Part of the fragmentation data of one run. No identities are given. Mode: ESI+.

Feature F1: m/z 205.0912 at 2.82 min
mz = 100.9923, relInt = 56 / mz = 119.0028, relInt = 44 / mz = 126.0439, relInt = 32 / mz = 137.0137, relInt = 23 / mz = 139.0511, relInt = 60 / mz = 145.0179, relInt = 74 / mz = 161.0645, relInt = 56 / mz = 163.0290, relInt = 100 / mz = 181.0386, relInt = 36 / mz = 189.0439, relInt = 53

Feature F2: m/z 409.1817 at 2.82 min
mz = 229.1185, relInt = 3 / mz = 349.1839, relInt = 23 / mz = 407.1884, relInt = 100 / mz = 409.1836, relInt = 66

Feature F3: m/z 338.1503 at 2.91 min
mz = 84.0812, relInt = 3 / mz = 110.0727, relInt = 2 / mz = 221.1083, relInt = 6 / mz = 222.1071, relInt = 3 / mz = 265.0963, relInt = 56 / mz = 266.1047, relInt = 60 / mz = 267.1076, relInt = 10 / mz = 293.0921, relInt = 43 / mz = 294.0936, relInt = 10 / mz = 338.1496, relInt = 100

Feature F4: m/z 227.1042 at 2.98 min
mz = 100.9925, relInt = 30 / mz = 139.0526, relInt = 45 / mz = 145.0178, relInt = 76 / mz = 161.0663, relInt = 61 / mz = 163.0278, relInt = 90 / mz = 181.0381, relInt = 33 / mz = 183.0787, relInt = 36 / mz = 189.0436, relInt = 60 / mz = 205.0915, relInt = 28 / mz = 207.0546, relInt = 100

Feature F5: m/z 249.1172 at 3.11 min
mz = 139.0528, relInt = 48 / mz = 145.0174, relInt = 55 / mz = 161.0647, relInt = 68 / mz = 163.0276, relInt = 95 / mz = 181.0388, relInt = 48 / mz = 189.0435, relInt = 58 / mz = 207.0544, relInt = 100 / mz = 227.1045, relInt = 36 / mz = 233.0698, relInt = 63 / mz = 249.1171, relInt = 35

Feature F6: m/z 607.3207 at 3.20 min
mz = 159.0908, relInt = 5 / mz = 271.1344, relInt = 5 / mz = 272.1763, relInt = 9 / mz = 277.0970, relInt = 5 / mz = 497.2280, relInt = 5 / mz = 541.2512, relInt = 20 / mz = 542.2584, relInt = 11 / mz = 590.3709, relInt = 7 / mz = 592.3853, relInt = 100 / mz = 593.3876, relInt = 23

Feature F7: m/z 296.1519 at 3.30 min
mz = 145.0166, relInt = 57 / mz = 161.0650, relInt = 28 / mz = 163.0276, relInt = 57 / mz = 189.0447, relInt = 37 / mz = 207.0549, relInt = 100 / mz = 233.0700, relInt = 63 / mz = 251.0820, relInt = 46 / mz = 252.0842, relInt = 43 / mz = 277.0956, relInt = 41 / mz = 294.1449, relInt = 44

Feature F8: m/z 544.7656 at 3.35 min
mz = 89.0614, relInt = 30 / mz = 128.0718, relInt = 10 / mz = 133.0867, relInt = 37 / mz = 145.0509, relInt = 4 / mz = 177.1125, relInt = 12 / mz = 430.3301, relInt = 12 / mz = 535.7612, relInt = 100 / mz = 536.2626, relInt = 76 / mz = 536.7656, relInt = 29 / mz = 537.2621, relInt = 6

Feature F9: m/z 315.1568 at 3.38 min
mz = 161.0658, relInt = 21 / mz = 163.0285, relInt = 20 / mz = 189.0428, relInt = 25 / mz = 196.0862, relInt = 20 / mz = 207.0542, relInt = 43 / mz = 233.0694, relInt = 44 / mz = 251.0803, relInt = 42 / mz = 277.0959, relInt = 40 / mz = 293.1434, relInt = 34 / mz = 315.1566, relInt = 100

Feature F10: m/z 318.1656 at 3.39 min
mz = 161.0652, relInt = 33 / mz = 163.0279, relInt = 40 / mz = 207.0549, relInt = 61 / mz = 233.0716, relInt = 73 / mz = 234.0732, relInt = 30 / mz = 251.0795, relInt = 49 / mz = 252.0834, relInt = 30 / mz = 277.0950, relInt = 48 / mz = 315.6571, relInt = 100 / mz = 316.1581, relInt = 38

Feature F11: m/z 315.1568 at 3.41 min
mz = 161.0655, relInt = 34 / mz = 163.0285, relInt = 31 / mz = 189.0446, relInt = 28 / mz = 196.0868, relInt = 25 / mz = 207.0550, relInt = 57 / mz = 233.0698, relInt = 58 / mz = 251.0802, relInt = 61 / mz = 277.0952, relInt = 49 / mz = 293.1438, relInt = 52 / mz = 315.1567, relInt = 100

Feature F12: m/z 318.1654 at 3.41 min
mz = 145.0192, relInt = 39 / mz = 161.0642, relInt = 32 / mz = 163.0261, relInt = 47 / mz = 188.0701, relInt = 80 / mz = 189.0433, relInt = 60 / mz = 207.0526, relInt = 62 / mz = 233.0679, relInt = 33 / mz = 251.0799, relInt = 61 / mz = 315.6594, relInt = 100 / mz = 316.1588, relInt = 41

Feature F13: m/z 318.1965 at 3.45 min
mz = 58.0457, relInt = 22 / mz = 73.0315, relInt = 30 / mz = 80.0576, relInt = 13 / mz = 87.0474, relInt = 8 / mz = 89.0611, relInt = 100 / mz = 102.0683, relInt = 14 / mz = 124.0814, relInt = 17 / mz = 133.0864, relInt = 57 / mz = 146.0933, relInt = 6 / mz = 188.0708, relInt = 22

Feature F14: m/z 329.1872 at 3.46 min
mz = 87.0471, relInt = 7 / mz = 89.0611, relInt = 100 / mz = 90.0653, relInt = 14 / mz = 107.0697, relInt = 8 / mz = 133.0864, relInt = 73 / mz = 134.0870, relInt = 7 / mz = 147.0510, relInt = 8 / mz = 177.1123, relInt = 32 / mz = 217.0986, relInt = 9 / mz = 221.1381, relInt = 16

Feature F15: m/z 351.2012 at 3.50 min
mz = 89.0611, relInt = 74 / mz = 120.0818, relInt = 24 / mz = 133.0853, relInt = 93 / mz = 177.1111, relInt = 100 / mz = 287.1492, relInt = 25 / mz = 331.1739, relInt = 27

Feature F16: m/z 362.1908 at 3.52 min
mz = 89.0618, relInt = 10 / mz = 133.0872, relInt = 19 / mz = 207.0527, relInt = 15 / mz = 233.0686, relInt = 12 / mz = 251.0804, relInt = 20 / mz = 277.0969, relInt = 12 / mz = 359.1835, relInt = 10 / mz = 359.6840, relInt = 45 / mz = 360.1853, relInt = 10 / mz = 362.1900, relInt = 100

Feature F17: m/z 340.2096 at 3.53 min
mz = 58.0459, relInt = 32 / mz = 73.0306, relInt = 47 / mz = 80.0569, relInt = 48 / mz = 89.0619, relInt = 100 / mz = 102.0693, relInt = 25 / mz = 124.0825, relInt = 31 / mz = 133.0860, relInt = 68 / mz = 177.1129, relInt = 23 / mz = 267.1131, relInt = 21 / mz = 337.6689, relInt = 16

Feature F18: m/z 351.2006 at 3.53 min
mz = 87.0461, relInt = 11 / mz = 89.0625, relInt = 89 / mz = 90.0650, relInt = 9 / mz = 131.0718, relInt = 8 / mz = 133.0877, relInt = 100 / mz = 144.0751, relInt = 17 / mz = 149.0411, relInt = 10 / mz = 177.1135, relInt = 30 / mz = 217.1067, relInt = 10 / mz = 331.1727, relInt = 16

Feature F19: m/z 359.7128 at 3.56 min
mz = 86.0985, relInt = 49 / mz = 133.0873, relInt = 42 / mz = 177.1145, relInt = 46 / mz = 218.0972, relInt = 56 / mz = 233.0695, relInt = 99 / mz = 240.1106, relInt = 40 / mz = 251.0769, relInt = 87 / mz = 277.0970, relInt = 60 / mz = 321.1229, relInt = 44 / mz = 337.1708, relInt = 100

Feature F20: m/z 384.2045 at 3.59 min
mz = 89.0621, relInt = 5 / mz = 133.0865, relInt = 7 / mz = 189.0410, relInt = 4 / mz = 207.0544, relInt = 6 / mz = 233.0695, relInt = 5 / mz = 251.0781, relInt = 8 / mz = 381.1935, relInt = 9 / mz = 381.6980, relInt = 14 / mz = 382.1968, relInt = 6 / mz = 384.2047, relInt = 100

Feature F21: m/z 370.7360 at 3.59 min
mz = 58.0477, relInt = 13 / mz = 73.0303, relInt = 15 / mz = 89.0613, relInt = 78 / mz = 102.0713, relInt = 18 / mz = 124.0785, relInt = 16 / mz = 133.0867, relInt = 100 / mz = 144.0761, relInt = 16 / mz = 177.1121, relInt = 50 / mz = 247.9336, relInt = 11 / mz = 331.9537, relInt = 13

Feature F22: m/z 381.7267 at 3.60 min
mz = 89.0614, relInt = 78 / mz = 133.0886, relInt = 51 / mz = 161.0646, relInt = 42 / mz = 196.0864, relInt = 82 / mz = 207.0576, relInt = 54 / mz = 233.0683, relInt = 58 / mz = 240.1102, relInt = 62 / mz = 251.0806, relInt = 99 / mz = 277.0955, relInt = 100 / mz = 359.1831, relInt = 59

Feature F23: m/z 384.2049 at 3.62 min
mz = 207.0592, relInt = 9 / mz = 251.0788, relInt = 14 / mz = 260.1275, relInt = 25 / mz = 261.1302, relInt = 8 / mz = 381.1931, relInt = 9 / mz = 381.6981, relInt = 18 / mz = 384.2051, relInt = 100

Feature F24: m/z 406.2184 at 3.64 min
mz = 129.0176, relInt = 4 / mz = 133.0855, relInt = 7 / mz = 177.1122, relInt = 6 / mz = 251.0805, relInt = 6 / mz = 277.0979, relInt = 4 / mz = 381.6983, relInt = 4 / mz = 403.2094, relInt = 9 / mz = 403.7106, relInt = 14 / mz = 404.2137, relInt = 6 / mz = 406.2179, relInt = 100

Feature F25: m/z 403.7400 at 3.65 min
mz = 89.0629, relInt = 100 / mz = 129.0188, relInt = 80 / mz = 133.0875, relInt = 85 / mz = 139.0031, relInt = 65 / mz = 177.1140, relInt = 82 / mz = 207.0540, relInt = 62 / mz = 218.0985, relInt = 68 / mz = 240.1093, relInt = 64 / mz = 251.0819, relInt = 69 / mz = 277.0969, relInt = 67

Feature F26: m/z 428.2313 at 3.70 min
mz = 86.0984, relInt = 4 / mz = 89.0628, relInt = 5 / mz = 133.0853, relInt = 9 / mz = 207.0545, relInt = 5 / mz = 262.1227, relInt = 3 / mz = 335.0947, relInt = 4 / mz = 403.2099, relInt = 6 / mz = 425.2236, relInt = 17 / mz = 425.7225, relInt = 17 / mz = 428.2319, relInt = 100

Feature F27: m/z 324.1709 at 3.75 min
mz = 237.1021, relInt = 5 / mz = 251.1172, relInt = 62 / mz = 252.1247, relInt = 75 / mz = 253.1275, relInt = 12 / mz = 279.1125, relInt = 33 / mz = 280.1159, relInt = 6 / mz = 324.1707, relInt = 100

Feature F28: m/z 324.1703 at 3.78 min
mz = 237.1008, relInt = 5 / mz = 251.1178, relInt = 58 / mz = 252.1252, relInt = 74 / mz = 253.1290, relInt = 13 / mz = 279.1119, relInt = 32 / mz = 280.1153, relInt = 6 / mz = 324.1706, relInt = 100

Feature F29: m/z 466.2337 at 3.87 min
mz = 156.0792, relInt = 4 / mz = 283.1457, relInt = 4 / mz = 285.1584, relInt = 29 / mz = 343.1671, relInt = 22 / mz = 344.1724, relInt = 100 / mz = 345.1759, relInt = 22 / mz = 466.2299, relInt = 3

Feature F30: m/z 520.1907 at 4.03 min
mz = 266.0854, relInt = 14 / mz = 267.0935, relInt = 8 / mz = 338.1424, relInt = 6 / mz = 416.3514, relInt = 13 / mz = 417.3607, relInt = 6 / mz = 448.1473, relInt = 4 / mz = 460.1741, relInt = 4 / mz = 502.1755, relInt = 10 / mz = 503.1806, relInt = 4 / mz = 520.1902, relInt = 100

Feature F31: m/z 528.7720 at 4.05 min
mz = 255.2066, relInt = 4 / mz = 416.3554, relInt = 5 / mz = 417.3574, relInt = 4 / mz = 457.2026, relInt = 13 / mz = 457.7073, relInt = 8 / mz = 519.7670, relInt = 17 / mz = 520.2707, relInt = 7 / mz = 520.7634, relInt = 6 / mz = 521.7649, relInt = 4 / mz = 528.7720, relInt = 100

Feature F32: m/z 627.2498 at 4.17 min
mz = 343.1640, relInt = 7 / mz = 381.1134, relInt = 11 / mz = 399.1229, relInt = 17 / mz = 504.1733, relInt = 7 / mz = 542.0131, relInt = 14 / mz = 622.0239, relInt = 12 / mz = 623.0281, relInt = 8 / mz = 624.0364, relInt = 100 / mz = 625.0325, relInt = 14 / mz = 627.2512, relInt = 16

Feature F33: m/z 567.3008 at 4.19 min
mz = 173.1349, relInt = 5 / mz = 219.1394, relInt = 6 / mz = 265.1452, relInt = 17 / mz = 387.2533, relInt = 40 / mz = 388.2575, relInt = 12 / mz = 451.3235, relInt = 6 / mz = 469.3323, relInt = 31 / mz = 470.3373, relInt = 12 / mz = 487.3412, relInt = 7 / mz = 567.3001, relInt = 100

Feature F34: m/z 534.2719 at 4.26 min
mz = 411.2185, relInt = 41 / mz = 429.2310, relInt = 83 / mz = 430.2386, relInt = 29 / mz = 447.2401, relInt = 92 / mz = 448.2419, relInt = 27 / mz = 465.2510, relInt = 100 / mz = 466.2550, relInt = 29 / mz = 483.2655, relInt = 82 / mz = 484.2667, relInt = 27 / mz = 511.2581, relInt = 29

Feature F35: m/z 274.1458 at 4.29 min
mz = 105.0692, relInt = 9 / mz = 115.0558, relInt = 21 / mz = 123.0458, relInt = 24 / mz = 133.0661, relInt = 18 / mz = 143.0495, relInt = 16 / mz = 147.0432, relInt = 24 / mz = 152.1078, relInt = 13 / mz = 161.0604, relInt = 38 / mz = 171.0421, relInt = 10 / mz = 189.0547, relInt = 100

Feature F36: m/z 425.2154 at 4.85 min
mz = 235.1482, relInt = 13 / mz = 245.1541, relInt = 20 / mz = 271.1698, relInt = 17 / mz = 317.2275, relInt = 22 / mz = 335.2363, relInt = 68 / mz = 336.2421, relInt = 17 / mz = 353.2477, relInt = 100 / mz = 354.2500, relInt = 40 / mz = 371.2603, relInt = 31 / mz = 425.2123, relInt = 18

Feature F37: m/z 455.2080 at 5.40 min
mz = 178.0777, relInt = 11 / mz = 179.0851, relInt = 12 / mz = 207.0918, relInt = 100 / mz = 208.0941, relInt = 14 / mz = 235.0970, relInt = 14 / mz = 271.1337, relInt = 9 / mz = 285.1360, relInt = 11 / mz = 291.1500, relInt = 9 / mz = 300.1472, relInt = 44 / mz = 328.1530, relInt = 15

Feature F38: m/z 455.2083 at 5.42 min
mz = 178.0769, relInt = 13 / mz = 179.0855, relInt = 10 / mz = 207.0919, relInt = 100 / mz = 208.0935, relInt = 10 / mz = 235.0960, relInt = 10 / mz = 285.1355, relInt = 12 / mz = 291.1486, relInt = 10 / mz = 300.1473, relInt = 46 / mz = 328.1521, relInt = 18 / mz = 430.2107, relInt = 9

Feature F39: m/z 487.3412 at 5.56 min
mz = 189.1642, relInt = 5 / mz = 265.1386, relInt = 9 / mz = 333.2130, relInt = 5 / mz = 423.3253, relInt = 5 / mz = 438.2404, relInt = 6 / mz = 445.2050, relInt = 6 / mz = 446.2015, relInt = 5 / mz = 447.2339, relInt = 5 / mz = 463.2074, relInt = 6 / mz = 487.3429, relInt = 100

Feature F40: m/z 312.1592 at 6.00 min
mz = 112.0754, relInt = 8 / mz = 131.0484, relInt = 22 / mz = 141.0693, relInt = 95 / mz = 142.0732, relInt = 7 / mz = 169.0651, relInt = 100 / mz = 170.0676, relInt = 20 / mz = 197.0564, relInt = 29 / mz = 198.0621, relInt = 8 / mz = 199.0754, relInt = 11 / mz = 227.0708, relInt = 34

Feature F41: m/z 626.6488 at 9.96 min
mz = 394.9690, relInt = 5 / mz = 477.9932, relInt = 4 / mz = 478.9904, relInt = 4 / mz = 540.0051, relInt = 4 / mz = 541.0075, relInt = 15 / mz = 542.0090, relInt = 7 / mz = 559.0221, relInt = 7 / mz = 623.0317, relInt = 100 / mz = 624.0327, relInt = 71 / mz = 625.0392, relInt = 8

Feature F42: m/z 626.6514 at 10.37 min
mz = 190.9019, relInt = 5 / mz = 478.9902, relInt = 7 / mz = 540.0089, relInt = 5 / mz = 541.0095, relInt = 16 / mz = 542.0127, relInt = 7 / mz = 559.0215, relInt = 6 / mz = 622.0273, relInt = 7 / mz = 623.0308, relInt = 100 / mz = 624.0333, relInt = 63 / mz = 625.0335, relInt = 10

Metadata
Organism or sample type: Homo sapiens
Mass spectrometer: impact
Sample: clinical group: ulcerative colitis; treatment: surgery (ileocolonic resection or colectomy); material: feces
Data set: SEED Grants - IBD Fecal
Tags: GNPS, IBD, Fecal, Metabolomics
